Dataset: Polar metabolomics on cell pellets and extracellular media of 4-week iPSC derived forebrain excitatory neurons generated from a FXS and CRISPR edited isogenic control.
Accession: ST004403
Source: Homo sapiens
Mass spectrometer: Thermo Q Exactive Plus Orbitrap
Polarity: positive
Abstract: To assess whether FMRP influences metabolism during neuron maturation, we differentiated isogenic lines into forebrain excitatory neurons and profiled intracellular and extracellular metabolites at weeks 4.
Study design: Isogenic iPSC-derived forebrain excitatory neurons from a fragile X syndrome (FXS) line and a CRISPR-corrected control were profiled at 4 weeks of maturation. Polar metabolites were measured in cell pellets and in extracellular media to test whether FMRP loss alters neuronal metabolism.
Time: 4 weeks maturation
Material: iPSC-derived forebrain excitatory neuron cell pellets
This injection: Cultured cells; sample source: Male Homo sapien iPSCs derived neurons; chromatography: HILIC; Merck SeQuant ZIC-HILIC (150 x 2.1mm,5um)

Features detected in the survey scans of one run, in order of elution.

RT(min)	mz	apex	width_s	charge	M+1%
2.08	716.559	5.6e5	17	-	-
2.08	729.591	5.6e5	21	-	-
2.08	251.164	5.5e5	16	-	-
2.08	279.159	5.1e5	23	-	-
2.08	320.132	4.9e5	8	-	-
2.08	728.558	4.8e5	27	-	-
2.08	446.275	4.8e5	7	-	-
2.08	386.196	4.7e5	11	-	-
2.08	209.117	4.6e5	14	-	-
2.08	372.217	4.6e5	16	-	-
2.08	151.112	4.5e5	25	-	-
2.08	127.076	4.4e5	24	-	-
2.08	237.149	4.4e5	24	-	-
2.08	798.599	4.3e5	14	-	-
2.08	258.170	4.3e5	8	-	-
2.08	197.154	4.1e5	10	-	-
2.08	135.081	4.0e5	7	-	-
2.08	236.165	3.9e5	8	-	-
2.08	299.186	3.8e5	7	-	-
2.08	346.222	3.8e5	16	-	-
2.08	388.270	3.7e5	7	-	-
2.08	129.055	3.6e5	11	-	-
2.08	444.259	3.6e5	13	-	-
2.08	85.065	3.5e5	25	-	-
2.08	147.081	3.4e5	30	-	-
2.08	334.222	3.4e5	21	-	-
2.08	191.107	3.3e5	8	-	-
2.08	251.201	3.3e5	6	-	-
2.08	83.050	3.3e5	10	-	-
2.08	230.175	3.2e5	11	-	-
2.08	165.128	3.2e5	6	-	-
2.08	183.138	3.2e5	7	-	-
2.08	281.139	3.1e5	7	-	-
2.08	179.143	2.9e5	17	-	-
2.10	237.134	1.1e6	13	-	-
2.10	272.186	1.0e6	11	-	-
2.10	211.133	8.6e5	21	-	-
2.10	223.169	8.2e5	17	-	-
2.10	744.590	8.0e5	17	1	60
2.10	745.558	7.6e5	20	-	-
2.10	274.165	7.6e5	23	-	-
2.10	119.086	7.4e5	17	-	-
2.10	167.107	6.8e5	14	-	-
2.10	213.149	6.3e5	16	-	-
2.10	485.359	6.3e5	10	-	-
2.10	147.065	6.3e5	13	-	-
2.10	675.543	5.4e5	16	-	-
2.10	153.091	5.4e5	27	-	-
2.10	300.217	5.2e5	17	-	-
2.10	171.102	4.7e5	27	-	-
2.10	140.011	4.6e5	13	-	-
2.10	771.572	4.1e5	24	-	-
2.10	125.060	3.8e5	30	-	-
2.10	211.169	3.4e5	21	-	-
2.10	81.730	3.3e5	24	-	-
2.10	282.228	3.3e5	8	-	-
2.10	304.212	3.1e5	7	-	-
2.10	380.228	3.0e5	17	-	-
2.10	279.196	2.8e5	11	-	-
2.10	341.196	2.7e5	13	-	-
2.13	774.600	9.2e5	23	-	-
2.13	71.051	7.9e5	10	-	-
2.13	117.091	5.7e5	16	-	-
2.13	720.589	5.4e5	23	-	-
2.13	701.560	4.9e5	8	-	-
2.13	779.578	4.3e5	17	-	-
2.13	797.588	4.3e5	27	-	-
2.13	464.228	4.3e5	18	-	-
2.13	197.117	4.0e5	25	-	-
2.15	296.243	9.9e5	4	-	-
2.15	492.126	8.7e5	8	-	-
2.15	814.628	5.8e5	25	-	-
2.15	174.131	3.6e5	14	-	-
2.15	80.050	3.5e5	21	-	-
2.18	100.076	9.6e5	33	-	-
2.18	386.275	6.6e5	10	-	-
2.18	402.163	5.3e5	7	-	-
2.18	340.158	5.2e5	16	-	-
2.18	111.044	4.1e5	30	-	-
2.18	87.400	3.9e5	8	-	-
2.20	190.126	8.5e5	21	-	-
2.20	240.220	5.9e5	11	-	-
2.20	726.543	4.5e5	11	-	-
2.20	460.312	3.7e5	11	-	-
2.22	759.222	1.1e6	27	-	-
2.22	179.128	1.1e6	18	-	-
2.22	161.129	1.1e6	23	-	-
2.22	408.188	8.5e5	10	-	-
2.22	416.286	8.1e5	6	-	-
2.22	336.202	8.0e5	25	-	-
2.22	522.356	7.3e5	10	-	-
2.22	298.223	7.0e5	16	-	-
2.22	196.155	6.2e5	13	-	-
2.22	219.102	5.8e5	27	-	-
2.22	524.372	5.6e5	10	-	-
2.22	364.233	5.3e5	24	-	-
2.22	131.071	5.2e5	27	-	-
2.22	702.543	4.9e5	33	-	-
2.22	279.093	4.7e5	10	-	-
2.22	237.196	4.0e5	13	-	-
2.22	281.175	3.7e5	8	-	-
2.22	474.328	3.6e5	8	-	-
2.22	219.175	3.6e5	13	-	-
2.22	81.070	3.4e5	17	-	-
2.22	215.128	3.2e5	14	-	-
2.22	129.091	2.5e5	18	-	-
2.25	240.209	8.2e5	11	-	-
2.25	813.684	8.0e5	21	-	-
2.25	169.086	6.9e5	27	-	-
2.25	352.233	6.3e5	21	-	-
2.25	738.449	5.3e5	8	-	-
2.25	694.422	4.9e5	10	-	-
2.25	324.202	4.5e5	8	-	-
2.25	730.592	4.5e5	11	-	-
2.25	348.238	4.4e5	18	-	-
2.25	290.160	3.9e5	16	-	-
2.25	360.202	3.3e5	7	-	-
2.25	336.238	3.0e5	16	-	-
2.27	115.076	1.0e6	28	-	-
2.27	220.133	8.0e5	14	-	-
2.27	494.324	5.2e5	11	-	-
2.27	650.396	5.2e5	8	-	-
2.27	760.461	4.8e5	10	2	97
2.27	402.270	4.2e5	11	-	-
2.27	366.249	4.1e5	13	-	-
2.27	137.082	3.9e5	29	-	-
2.27	542.671	3.2e5	6	-	-
2.27	251.185	3.1e5	11	-	-
2.27	672.910	3.1e5	8	-	-
2.27	234.149	2.5e5	17	-	-
2.29	334.238	7.7e5	13	-	-
2.29	760.222	5.9e5	62	1	55
2.29	230.248	5.7e5	10	-	-
2.29	101.071	5.4e5	18	-	-
2.29	520.333	4.2e5	8	-	-
2.29	782.474	3.9e5	8	2	106
2.29	306.191	3.9e5	17	-	-
2.29	716.938	3.9e5	6	-	-
2.29	183.138	3.4e5	8	-	-
2.29	157.086	2.6e5	13	-	-
2.29	165.128	2.2e5	14	-	-
2.32	122.072	8.7e5	58	-	-
2.32	432.280	7.7e5	9	-	-
2.32	358.244	7.6e5	10	-	-
2.32	832.241	5.4e5	75	-	-
2.32	476.307	4.3e5	9	-	-
2.32	311.207	4.0e5	18	-	-
2.32	224.128	3.4e5	14	-	-
2.32	276.181	2.9e5	17	-	-
2.32	100.051	2.6e5	14	-	-
2.34	297.191	5.2e5	9	-	-
2.34	687.202	4.7e5	28	-	-
2.34	833.242	4.7e5	63	-	-
2.34	814.688	3.6e5	26	-	-
2.34	122.097	3.3e5	19	-	-
2.34	225.112	2.9e5	10	-	-
2.34	169.122	2.7e5	9	-	-
2.36	314.217	7.7e5	13	-	-
2.36	343.296	7.6e5	9	-	-
2.36	209.130	7.0e5	10	-	-
2.36	417.155	5.7e5	7	-	-
2.36	172.133	4.3e5	28	-	-
2.36	462.212	3.7e5	6	-	-
2.36	229.144	3.2e5	13	-	-
2.36	304.175	2.9e5	9	-	-
2.36	128.144	2.7e5	14	-	-
2.39	144.102	9.9e5	24	-	-
2.39	205.155	8.6e5	24	-	-
2.39	556.233	8.3e5	6	-	-
2.39	188.128	7.2e5	23	-	-
2.39	212.165	5.6e5	7	-	-
2.39	174.149	4.4e5	23	-	-
2.39	200.128	4.0e5	9	-	-
2.39	125.082	3.4e5	36	-	-
2.39	260.150	3.3e5	6	-	-
2.39	243.123	3.3e5	6	-	-
2.39	246.170	3.3e5	17	-	-
2.39	255.123	3.1e5	11	-	-
2.39	258.170	2.9e5	7	-	-
2.39	230.175	2.8e5	7	-	-
2.39	288.181	2.4e5	10	-	-
2.39	181.086	2.3e5	7	-	-
2.39	142.123	1.9e5	27	-	-
2.39	150.101	1.7e5	13	-	-
2.41	231.120	9.5e5	10	-	-
2.41	183.102	9.3e5	18	-	-
2.41	186.113	8.3e5	11	-	-
2.41	544.233	7.9e5	7	-	-
2.41	280.154	6.8e5	4	-	-
2.41	488.155	6.0e5	6	-	-
2.41	159.117	5.8e5	18	-	-
2.41	368.229	5.8e5	6	-	-
2.41	221.170	5.4e5	10	2	39
2.41	121.086	5.4e5	16	-	-
2.41	198.149	5.0e5	4	-	-
2.41	70.066	4.8e5	174	-	-
2.41	194.118	4.2e5	30	-	-
2.41	216.196	4.0e5	11	-	-
2.41	231.170	4.0e5	6	-	-
2.41	588.260	3.9e5	6	-	-
2.41	185.117	3.6e5	23	-	-
2.41	194.081	3.2e5	7	-	-
2.41	219.057	3.2e5	6	-	-
2.41	201.112	3.1e5	7	-	-
2.41	145.101	3.1e5	10	-	-
2.41	152.082	3.0e5	10	-	-
2.41	260.186	2.8e5	9	-	-
2.41	257.150	2.8e5	6	-	-
2.41	204.139	2.3e5	7	-	-
2.41	187.144	2.3e5	13	-	-
2.41	139.087	2.2e5	21	-	-
2.43	200.092	9.7e5	7	-	-
2.43	192.160	9.6e5	10	-	-
2.43	256.176	7.3e5	7	-	-
2.43	158.118	4.3e5	19	-	-
2.43	229.155	4.1e5	7	-	-
2.43	192.069	3.8e5	16	-	-
2.43	111.056	3.8e5	99	-	-
2.43	206.058	3.8e5	16	-	-
2.43	251.139	3.5e5	10	-	-
2.43	180.102	3.4e5	17	-	-
2.43	147.113	3.3e5	13	-	-
2.43	228.123	3.3e5	9	-	-
2.43	340.260	3.2e5	7	-	-
2.43	156.102	3.1e5	13	-	-
2.43	224.149	3.1e5	20	-	-
2.43	199.097	3.1e5	11	-	-
2.43	269.227	3.0e5	24	-	-
2.43	83.050	2.7e5	17	-	-
2.43	212.150	2.2e5	17	-	-
2.43	193.086	2.0e5	10	-	-
2.43	154.086	1.9e5	9	-	-
2.46	215.979	9.5e5	16	-	-
2.46	165.076	8.2e5	11	-	-
2.46	131.086	7.0e5	14	-	-
2.46	134.064	6.4e5	19	-	-
2.46	142.086	4.8e5	19	-	-
2.46	301.128	3.7e5	11	-	-
2.46	129.055	3.2e5	9	-	-
2.46	140.107	2.6e5	19	-	-
2.46	196.097	2.5e5	13	-	-
2.46	126.092	2.2e5	16	-	-
2.46	194.085	2.2e5	32	-	-
2.48	422.084	5.8e5	29	-	-
2.48	323.110	5.0e5	19	-	-
2.48	128.071	3.4e5	195	-	-
2.48	190.108	3.2e5	23	-	-
2.48	227.176	3.1e5	22	-	-
2.48	102.055	1.3e5	24	-	-
2.51	238.180	1.2e5	10	-	-
2.51	278.248	1.1e5	16	-	-
2.53	267.174	3.8e5	38	-	-
2.53	548.541	1.2e5	19	-	-
2.53	137.071	1.2e5	29	-	-
2.53	434.165	9.0e4	12	-	-
2.55	207.107	2.7e5	33	-	-
2.55	323.090	2.5e5	19	-	-
2.55	284.331	1.5e5	110	-	-
2.55	130.123	1.5e5	29	-	-
2.55	118.123	1.4e5	27	-	-
2.55	346.186	1.3e5	14	-	-
2.55	198.128	1.1e5	26	-	-
2.55	324.114	1.0e5	13	-	-
2.55	787.667	9.7e4	19	-	-
2.55	261.036	8.9e4	7	-	-
2.58	267.145	2.1e5	24	-	-
2.58	145.097	1.5e5	29	-	-
2.58	762.220	1.1e5	40	-	-
2.58	186.124	8.8e4	40	-	-
2.60	223.015	1.7e5	46	-	-
2.63	360.363	9.7e5	26	1	28
2.63	296.044	4.2e5	46	-	-
2.63	261.110	2.5e5	14	-	-
2.63	298.042	1.8e5	48	-	-
2.63	217.105	1.1e5	10	-	-
2.63	180.123	7.0e4	6	-	-
2.65	115.095	3.1e5	23	-	-
2.65	170.118	2.6e5	72	-	-
2.65	688.200	1.1e5	36	-	-
2.65	81.071	7.4e4	29	-	-
2.65	137.065	6.9e4	14	-	-
2.67	243.947	8.2e4	10	-	-
2.67	226.012	8.1e4	10	-	-
2.67	76.076	7.6e4	77	-	-
2.72	206.139	5.6e5	45	-	-
2.72	181.026	3.8e5	24	-	-
2.72	221.017	3.8e5	48	-	-
2.72	160.076	1.1e5	13	-	-
2.72	226.084	8.1e4	7	-	-
2.72	313.176	7.0e4	59	-	-
2.72	239.128	6.8e4	12	-	-
2.75	242.284	3.0e5	30	1	20
2.75	222.053	1.4e5	17	-	-
2.75	198.053	1.1e5	19	-	-
2.75	133.076	7.8e4	26	-	-
2.75	423.087	6.4e4	12	-	-
2.75	902.815	5.7e4	17	-	-
2.77	464.031	1.0e5	26	-	-
2.77	255.145	8.7e4	13	-	-
2.79	168.123	3.5e5	32	-	-
2.79	908.259	1.8e5	82	-	-
2.79	213.160	8.6e4	117	-	-
2.79	154.123	7.8e4	22	-	-
2.79	212.128	6.1e4	14	-	-
2.79	236.073	5.2e4	17	-	-
2.82	360.128	1.5e5	25	-	-
2.82	234.185	5.0e4	10	-	-
2.82	96.056	4.6e4	23	-	-
2.84	906.260	2.6e5	81	-	-
2.84	100.040	8.3e4	90	-	-
2.87	225.112	2.3e5	25	-	-
2.87	428.276	1.7e5	65	-	-
2.87	835.240	1.5e5	58	-	-
2.89	102.128	6.3e5	75	-	-
2.89	116.053	4.7e5	33	-	-
2.89	110.060	1.9e5	39	-	-
2.89	126.078	1.5e5	29	-	-
2.89	112.040	7.8e4	29	-	-
2.89	848.769	7.3e4	48	-	-
2.89	357.007	7.1e4	17	-	-
2.89	876.800	6.7e4	38	-	-
2.89	151.033	5.9e4	9	-	-
2.92	88.022	2.7e5	48	-	-
2.92	822.753	8.4e4	30	-	-
2.92	369.428	7.0e4	30	-	-
2.92	820.738	6.5e4	30	-	-
2.92	200.238	4.6e4	16	-	-
2.94	119.061	5.7e4	25	-	-
2.94	99.067	4.8e4	20	-	-
2.96	277.199	1.9e5	143	-	-
2.96	304.300	1.2e5	27	-	-
2.96	224.103	8.0e4	22	-	-
2.99	206.067	5.9e4	77	-	-
2.99	269.211	5.3e4	16	-	-
3.01	298.097	6.1e5	29	1	12
3.01	89.072	1.3e5	82	-	-
3.01	355.011	1.3e5	32	-	-
3.01	980.278	1.2e5	58	1	83
3.01	106.033	1.1e5	28	-	-
3.01	265.987	8.7e4	25	-	-
3.01	133.080	6.6e4	65	-	-
3.01	103.132	6.6e4	16	-	-
3.01	137.065	6.3e4	16	-	-
3.01	168.102	5.2e4	30	-	-
3.04	118.069	6.6e5	32	-	-
3.04	157.170	6.3e5	28	1	12
3.04	225.994	2.3e5	27	-	-
3.04	355.063	1.9e5	22	-	-
3.04	85.029	7.6e4	12	-	-
3.04	550.629	7.5e4	108	-	-
3.04	850.783	5.7e4	29	-	-
3.04	165.102	5.5e4	46	-	-
3.04	770.567	5.2e4	9	-	-
3.04	162.076	5.2e4	30	-	-
3.06	208.154	1.2e5	38	-	-
3.06	836.237	8.8e4	49	-	-
3.06	79.026	6.5e4	17	-	-
3.08	909.258	1.2e5	74	-	-
3.08	178.109	1.0e5	33	-	-
3.08	168.069	9.2e4	48	-	-
3.08	902.814	5.1e4	13	-	-
3.08	140.126	4.3e4	19	-	-
3.11	423.087	7.8e4	13	-	-
3.11	265.155	6.8e4	12	-	-
3.11	197.129	4.7e4	12	-	-
3.13	213.233	1.5e5	17	-	-
3.13	348.326	9.8e4	22	-	-
3.13	152.017	6.5e4	17	-	-
3.13	245.150	6.0e4	17	-	-
3.13	121.076	5.1e4	46	-	-
3.13	399.027	4.8e4	7	-	-
3.16	196.119	8.8e4	27	-	-
3.16	113.060	6.9e4	72	-	-
3.16	176.038	5.8e4	29	-	-
3.16	84.064	4.7e4	14	-	-
3.16	246.134	4.1e4	12	-	-
3.18	120.048	9.3e5	16	-	-
3.18	444.066	1.2e5	51	-	-
3.18	71.074	1.1e5	40	-	-
3.18	228.146	7.7e4	48	-	-
3.18	526.222	7.4e4	26	-	-
3.18	106.066	5.4e4	17	-	-
3.20	222.149	3.0e5	39	-	-
3.20	186.222	7.9e4	35	-	-
3.20	453.344	5.9e4	19	-	-
3.20	182.081	5.8e4	14	-	-
3.20	127.050	5.6e4	23	-	-
3.20	185.129	5.1e4	16	-	-
3.20	204.087	4.9e4	13	-	-
3.23	80.021	2.4e5	23	-	-
3.23	220.108	1.6e5	41	-	-
3.23	246.160	1.2e5	38	-	-
3.23	235.119	9.1e4	27	-	-
3.23	208.170	5.0e4	25	-	-
3.23	210.149	3.6e4	12	-	-
3.25	167.093	1.1e6	17	1	9
3.25	136.062	5.8e5	14	-	-
3.25	176.118	7.9e4	41	-	-
3.25	125.096	4.7e4	20	-	-
3.25	125.038	4.7e4	23	-	-
